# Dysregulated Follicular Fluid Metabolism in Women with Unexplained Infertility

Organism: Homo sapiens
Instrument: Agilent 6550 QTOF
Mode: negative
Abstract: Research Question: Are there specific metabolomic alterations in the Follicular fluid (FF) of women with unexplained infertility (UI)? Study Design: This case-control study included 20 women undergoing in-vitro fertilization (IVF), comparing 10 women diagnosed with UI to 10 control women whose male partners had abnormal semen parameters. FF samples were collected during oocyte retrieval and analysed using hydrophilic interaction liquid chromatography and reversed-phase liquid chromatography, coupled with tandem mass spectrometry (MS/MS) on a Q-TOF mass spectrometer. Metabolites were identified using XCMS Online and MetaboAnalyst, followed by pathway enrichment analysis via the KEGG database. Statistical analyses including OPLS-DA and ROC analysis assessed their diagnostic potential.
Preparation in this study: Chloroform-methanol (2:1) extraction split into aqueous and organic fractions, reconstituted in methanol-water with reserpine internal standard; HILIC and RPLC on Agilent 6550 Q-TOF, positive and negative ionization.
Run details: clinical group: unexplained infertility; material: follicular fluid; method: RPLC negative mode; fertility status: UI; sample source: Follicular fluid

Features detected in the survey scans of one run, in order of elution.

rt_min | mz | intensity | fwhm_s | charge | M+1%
16.51 | 300.9911 | 4.8e3 | 58 | - | -
16.51 | 278.9862 | 4.8e3 | 258 | - | -
16.51 | 418.9923 | 4.7e3 | 267 | - | -
16.51 | 416.9923 | 4.7e3 | 273 | - | -
16.51 | 354.9895 | 4.7e3 | 280 | - | -
16.51 | 302.9856 | 4.7e3 | 270 | - | -
16.51 | 342.9868 | 4.6e3 | 260 | - | -
16.51 | 248.9886 | 4.6e3 | 263 | - | -
16.51 | 390.9896 | 4.5e3 | 272 | - | -
16.51 | 306.9894 | 4.5e3 | 171 | - | -
16.51 | 473.2736 | 4.5e3 | 269 | 1 | 38
16.51 | 400.9939 | 4.4e3 | 272 | - | -
16.51 | 290.9880 | 4.3e3 | 177 | - | -
16.51 | 364.9907 | 4.3e3 | 185 | - | -
16.51 | 454.9938 | 4.3e3 | 266 | - | -
16.51 | 396.9907 | 4.3e3 | 266 | - | -
16.51 | 378.9888 | 4.2e3 | 274 | - | -
16.51 | 408.9901 | 4.2e3 | 272 | - | -
16.51 | 422.9933 | 4.2e3 | 274 | - | -
16.51 | 434.9915 | 4.1e3 | 277 | - | -
16.51 | 404.9929 | 4.1e3 | 269 | - | -
16.51 | 472.9925 | 4.1e3 | 288 | - | -
16.51 | 246.9917 | 4.0e3 | 80 | - | -
16.51 | 344.9893 | 4.0e3 | 270 | - | -
16.51 | 328.9873 | 4.0e3 | 264 | - | -
16.51 | 284.9908 | 4.0e3 | 263 | - | -
16.51 | 456.9932 | 3.9e3 | 265 | - | -
16.51 | 370.9913 | 3.9e3 | 272 | - | -
16.51 | 332.9887 | 3.9e3 | 258 | - | -
16.51 | 178.9900 | 3.8e3 | 263 | - | -
16.51 | 346.9910 | 3.8e3 | 184 | - | -
16.51 | 458.9932 | 3.8e3 | 269 | - | -
16.51 | 504.9936 | 3.7e3 | 237 | - | -
16.51 | 224.9919 | 3.7e3 | 262 | - | -
16.51 | 492.9931 | 3.7e3 | 274 | - | -
16.51 | 448.9928 | 3.6e3 | 94 | - | -
16.51 | 428.9912 | 3.6e3 | 283 | - | -
16.51 | 496.9959 | 3.5e3 | 262 | - | -
16.51 | 488.9954 | 3.4e3 | 38 | - | -
16.51 | 154.9894 | 3.4e3 | 260 | - | -
16.51 | 424.9929 | 3.4e3 | 160 | - | -
16.51 | 426.9918 | 3.4e3 | 96 | - | -
16.51 | 484.9946 | 3.3e3 | 124 | - | -
16.51 | 554.9971 | 3.3e3 | 274 | - | -
16.51 | 546.9981 | 3.3e3 | 275 | - | -
16.51 | 260.9896 | 3.3e3 | 266 | - | -
16.51 | 564.9989 | 3.2e3 | 275 | - | -
16.51 | 208.9814 | 3.2e3 | 105 | - | -
16.51 | 614.9995 | 3.2e3 | 266 | - | -
16.51 | 540.9952 | 3.1e3 | 101 | - | -
16.51 | 578.9991 | 3.1e3 | 272 | - | -
16.51 | 516.9915 | 3.0e3 | 13 | - | -
16.51 | 256.9868 | 3.0e3 | 23 | - | -
16.51 | 611.0009 | 2.9e3 | 291 | - | -
16.51 | 622.9989 | 2.9e3 | 270 | - | -
16.51 | 651.0028 | 2.8e3 | 276 | - | -
16.51 | 715.0059 | 2.6e3 | 174 | - | -
16.51 | 693.0035 | 2.6e3 | 282 | - | -
16.51 | 743.0050 | 2.6e3 | 272 | - | -
16.51 | 673.0016 | 2.5e3 | 262 | - | -
16.52 | 265.1428 | 4.1e4 | 13 | 1 | 13
16.52 | 325.1782 | 3.0e4 | 13 | 1 | 20
16.52 | 311.1629 | 2.6e4 | 17 | 1 | 19
16.52 | 339.1936 | 2.1e4 | 13 | 1 | 19
16.52 | 293.1732 | 1.7e4 | 16 | 1 | 17
16.52 | 421.2190 | 9.9e3 | 20 | 1 | 28
16.52 | 192.9860 | 7.8e3 | 237 | - | -
16.52 | 266.9847 | 7.5e3 | 263 | - | -
16.52 | 304.9846 | 7.2e3 | 258 | - | -
16.52 | 218.9859 | 7.0e3 | 56 | - | -
16.52 | 309.1674 | 6.9e3 | 17 | - | -
16.52 | 204.9861 | 6.8e3 | 259 | - | -
16.52 | 230.9856 | 6.7e3 | 250 | - | -
16.52 | 280.9856 | 6.5e3 | 263 | - | -
16.52 | 170.9843 | 6.0e3 | 239 | - | -
16.52 | 358.9896 | 5.3e3 | 259 | - | -
16.52 | 220.9819 | 5.2e3 | 259 | - | -
16.52 | 268.9873 | 5.2e3 | 172 | - | -
16.52 | 292.9833 | 5.2e3 | 257 | - | -
16.52 | 322.9907 | 5.1e3 | 266 | - | -
16.52 | 336.9902 | 5.0e3 | 107 | - | -
16.52 | 286.9886 | 4.9e3 | 261 | - | -
16.52 | 340.9883 | 4.9e3 | 274 | - | -
16.52 | 318.9887 | 4.8e3 | 37 | - | -
16.52 | 130.9897 | 4.8e3 | 51 | - | -
16.52 | 380.9880 | 4.7e3 | 272 | - | -
16.52 | 240.9881 | 4.7e3 | 67 | - | -
16.52 | 250.9922 | 4.6e3 | 22 | - | -
16.52 | 200.9944 | 4.5e3 | 36 | - | -
16.52 | 386.9912 | 4.4e3 | 270 | - | -
16.52 | 338.9922 | 4.4e3 | 261 | - | -
16.52 | 232.9834 | 4.4e3 | 256 | - | -
16.52 | 196.9849 | 4.4e3 | 31 | - | -
16.52 | 352.9874 | 4.3e3 | 263 | - | -
16.52 | 360.9898 | 4.3e3 | 273 | - | -
16.52 | 348.9901 | 4.3e3 | 259 | - | -
16.52 | 468.9940 | 4.2e3 | 255 | - | -
16.52 | 262.9898 | 4.2e3 | 24 | - | -
16.52 | 450.9944 | 4.2e3 | 274 | - | -
16.52 | 244.9855 | 4.2e3 | 137 | - | -
16.52 | 436.9933 | 4.2e3 | 273 | - | -
16.52 | 350.9918 | 4.2e3 | 145 | - | -
16.52 | 274.9901 | 4.1e3 | 65 | - | -
16.52 | 258.9881 | 4.1e3 | 16 | - | -
16.52 | 362.9928 | 4.1e3 | 270 | - | -
16.52 | 382.9927 | 4.1e3 | 264 | - | -
16.52 | 294.9868 | 4.1e3 | 114 | - | -
16.52 | 376.9911 | 4.1e3 | 273 | - | -
16.52 | 314.9876 | 4.0e3 | 266 | - | -
16.52 | 276.9890 | 4.0e3 | 263 | - | -
16.52 | 412.9928 | 4.0e3 | 271 | - | -
16.52 | 414.9911 | 4.0e3 | 266 | - | -
16.52 | 146.9849 | 3.8e3 | 235 | - | -
16.52 | 252.9882 | 3.8e3 | 260 | - | -
16.52 | 270.9832 | 3.8e3 | 32 | - | -
16.52 | 464.9948 | 3.6e3 | 194 | - | -
16.52 | 480.9907 | 3.5e3 | 274 | - | -
16.52 | 320.9882 | 3.5e3 | 204 | - | -
16.52 | 494.9957 | 3.5e3 | 162 | - | -
16.52 | 530.9921 | 3.4e3 | 279 | - | -
16.52 | 528.9959 | 3.4e3 | 294 | - | -
16.52 | 518.9965 | 3.4e3 | 298 | - | -
16.52 | 312.9918 | 3.4e3 | 246 | - | -
16.52 | 514.9984 | 3.3e3 | 81 | - | -
16.52 | 498.9949 | 3.3e3 | 120 | - | -
16.52 | 337.1976 | 3.3e3 | 13 | - | -
16.52 | 353.1949 | 3.3e3 | 17 | - | -
16.52 | 544.9978 | 3.2e3 | 52 | - | -
16.52 | 601.0009 | 3.2e3 | 275 | - | -
16.52 | 616.9994 | 3.0e3 | 282 | - | -
16.52 | 142.9895 | 3.0e3 | 256 | - | -
16.52 | 538.9988 | 2.9e3 | 22 | - | -
16.52 | 633.0026 | 2.8e3 | 76 | - | -
16.52 | 680.9992 | 2.7e3 | 288 | - | -
16.52 | 663.0018 | 2.7e3 | 200 | - | -
16.52 | 198.9908 | 2.7e3 | 59 | - | -
16.52 | 705.0033 | 2.7e3 | 221 | - | -
16.52 | 190.9914 | 2.7e3 | 200 | - | -
16.52 | 168.9885 | 2.5e3 | 136 | - | -
16.52 | 234.9933 | 2.5e3 | 145 | - | -
16.56 | 297.1467 | 7.9e3 | 17 | 1 | 21
16.56 | 264.9873 | 5.0e3 | 270 | - | -
16.56 | 236.9870 | 4.3e3 | 254 | - | -
16.56 | 438.9930 | 4.3e3 | 23 | - | -
16.56 | 308.9899 | 4.1e3 | 261 | - | -
16.56 | 392.9892 | 4.0e3 | 269 | - | -
16.56 | 326.9902 | 4.0e3 | 101 | - | -
16.56 | 478.9954 | 3.6e3 | 176 | - | -
16.56 | 226.9913 | 3.6e3 | 249 | - | -
16.56 | 214.9904 | 3.6e3 | 277 | - | -
16.56 | 140.9922 | 3.2e3 | 271 | - | -
16.56 | 194.9862 | 2.8e3 | 237 | - | -
16.56 | 641.0009 | 2.7e3 | 294 | - | -
16.56 | 465.2956 | 2.7e3 | 16 | - | -
16.56 | 666.0416 | 2.6e3 | 105 | - | -
16.57 | 110.9727 | 4.6e3 | 11 | - | -
16.57 | 186.9934 | 3.2e3 | 265 | - | -
16.57 | 155.8621 | 3.2e3 | 58 | - | -
16.62 | 146.8634 | 5.6e4 | 187 | - | -
16.62 | 144.8664 | 5.6e4 | 193 | - | -
16.62 | 130.8861 | 3.2e4 | 143 | 1 | 11
16.62 | 128.8891 | 2.8e4 | 138 | 1 | 13
16.62 | 148.8602 | 1.9e4 | 193 | - | -
16.62 | 155.9075 | 9.2e3 | 12 | - | -
16.62 | 256.7621 | 8.5e3 | 23 | - | -
16.62 | 161.8389 | 6.6e3 | 208 | - | -
16.62 | 156.8917 | 6.5e3 | 51 | - | -
16.62 | 258.7590 | 6.1e3 | 20 | - | -
16.62 | 157.9047 | 6.1e3 | 13 | - | -
16.62 | 153.8652 | 5.4e3 | 75 | - | -
16.62 | 254.7648 | 4.7e3 | 28 | - | -
16.62 | 159.8419 | 3.6e3 | 182 | - | -
16.62 | 150.8574 | 2.8e3 | 205 | - | -
16.62 | 136.8879 | 2.7e3 | 29 | - | -
16.68 | 160.8388 | 1.6e5 | 262 | - | -
16.68 | 199.8013 | 1.5e5 | 240 | - | -
16.68 | 164.8330 | 5.1e4 | 255 | - | -
16.68 | 158.8430 | 9.0e3 | 260 | - | -
16.68 | 166.8308 | 8.9e3 | 198 | - | -
16.68 | 134.8887 | 5.8e3 | 111 | - | -
16.68 | 229.8771 | 4.5e3 | 22 | - | -
16.68 | 196.8070 | 4.3e3 | 250 | - | -
16.68 | 200.8012 | 3.7e3 | 34 | - | -
16.68 | 231.8743 | 2.8e3 | 32 | - | -
16.68 | 228.8803 | 2.6e3 | 19 | - | -
16.72 | 197.8045 | 3.3e5 | 243 | - | -
16.72 | 195.8075 | 2.7e5 | 240 | - | -
16.72 | 162.8359 | 1.6e5 | 259 | - | -
16.72 | 201.7979 | 2.9e4 | 242 | 1 | 3
16.72 | 172.8333 | 1.7e4 | 22 | 1 | 12
16.72 | 170.8295 | 1.3e4 | 32 | 1 | 7
16.72 | 193.8114 | 1.3e4 | 249 | - | -
16.72 | 198.8041 | 6.3e3 | 231 | - | -
16.72 | 176.8316 | 5.7e3 | 18 | - | -
16.72 | 163.8361 | 4.2e3 | 231 | - | -
16.72 | 185.8707 | 3.2e3 | 29 | - | -
16.74 | 168.8320 | 1.0e4 | 30 | - | -
16.75 | 737.5248 | 3.9e3 | 21 | 1 | 47
16.91 | 508.3309 | 4.4e3 | 18 | 1 | 30
16.93 | 558.3213 | 1.0e4 | 18 | 1 | 29
